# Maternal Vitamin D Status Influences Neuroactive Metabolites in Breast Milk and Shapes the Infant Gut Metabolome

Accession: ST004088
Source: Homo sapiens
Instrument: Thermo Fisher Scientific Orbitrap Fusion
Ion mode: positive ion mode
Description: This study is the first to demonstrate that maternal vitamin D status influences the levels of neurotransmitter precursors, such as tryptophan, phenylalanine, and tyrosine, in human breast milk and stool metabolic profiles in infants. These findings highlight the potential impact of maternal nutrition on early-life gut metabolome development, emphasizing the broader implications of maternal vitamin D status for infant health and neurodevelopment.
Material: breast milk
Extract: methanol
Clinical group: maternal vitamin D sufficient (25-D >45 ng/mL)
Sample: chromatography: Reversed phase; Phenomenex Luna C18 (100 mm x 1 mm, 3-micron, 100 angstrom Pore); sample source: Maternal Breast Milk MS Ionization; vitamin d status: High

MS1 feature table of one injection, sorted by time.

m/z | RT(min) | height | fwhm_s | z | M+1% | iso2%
273.082 | 1.63 | 3.9e4 | 6 | - | - | -
289.057 | 1.63 | 2.7e4 | 5 | - | - | -
445.048 | 1.63 | 2.2e4 | 5 | - | - | -
282.572 | 1.63 | 2.0e4 | 5 | - | - | -
204.562 | 1.63 | 1.7e4 | 6 | - | - | -
453.630 | 1.63 | 1.4e4 | 2 | - | - | -
202.041 | 1.63 | 1.4e4 | 5 | - | - | -
442.040 | 1.64 | 9.7e4 | 8 | - | - | -
183.050 | 1.64 | 9.5e4 | 6 | - | - | -
174.045 | 1.64 | 6.8e4 | 5 | 2 | 15 | -
192.055 | 1.64 | 5.0e4 | 5 | - | - | -
106.050 | 1.64 | 4.1e4 | 7 | - | - | -
264.068 | 1.64 | 2.6e4 | 5 | - | - | -
202.547 | 1.64 | 2.4e4 | 5 | - | - | -
253.546 | 1.64 | 2.1e4 | 3 | - | - | -
194.558 | 1.64 | 1.7e4 | 4 | - | - | -
487.037 | 1.64 | 1.6e4 | 3 | - | - | -
298.567 | 1.64 | 1.5e4 | 3 | - | - | -
210.533 | 1.65 | 9.3e4 | 7 | 2 | 15 | -
190.020 | 1.65 | 4.8e4 | 7 | - | - | -
396.035 | 1.65 | 3.5e4 | 9 | - | - | -
219.538 | 1.65 | 3.3e4 | 6 | - | - | -
364.094 | 1.65 | 2.8e4 | 3 | - | - | -
221.536 | 1.65 | 2.8e4 | 6 | - | - | -
583.146 | 1.65 | 2.7e4 | 7 | - | - | -
206.055 | 1.65 | 2.7e4 | 5 | - | - | -
397.042 | 1.65 | 1.9e4 | 6 | - | - | -
452.128 | 1.65 | 1.7e4 | 4 | - | - | -
258.006 | 1.65 | 1.7e4 | 8 | - | - | -
198.969 | 1.65 | 1.4e4 | 6 | - | - | -
134.045 | 1.65 | 1.4e4 | 9 | - | - | -
215.128 | 1.65 | 1.3e4 | 16 | - | - | -
355.107 | 1.66 | 4.1e4 | 4 | 2 | 30 | -
367.081 | 1.66 | 2.7e4 | 7 | - | - | -
280.092 | 1.66 | 2.7e4 | 7 | - | - | -
527.136 | 1.66 | 2.6e4 | 5 | - | - | -
606.183 | 1.66 | 2.1e4 | 7 | - | - | -
638.181 | 1.66 | 1.9e4 | 3 | - | - | -
511.163 | 1.66 | 1.8e4 | 4 | - | - | -
424.604 | 1.66 | 1.7e4 | 4 | - | - | -
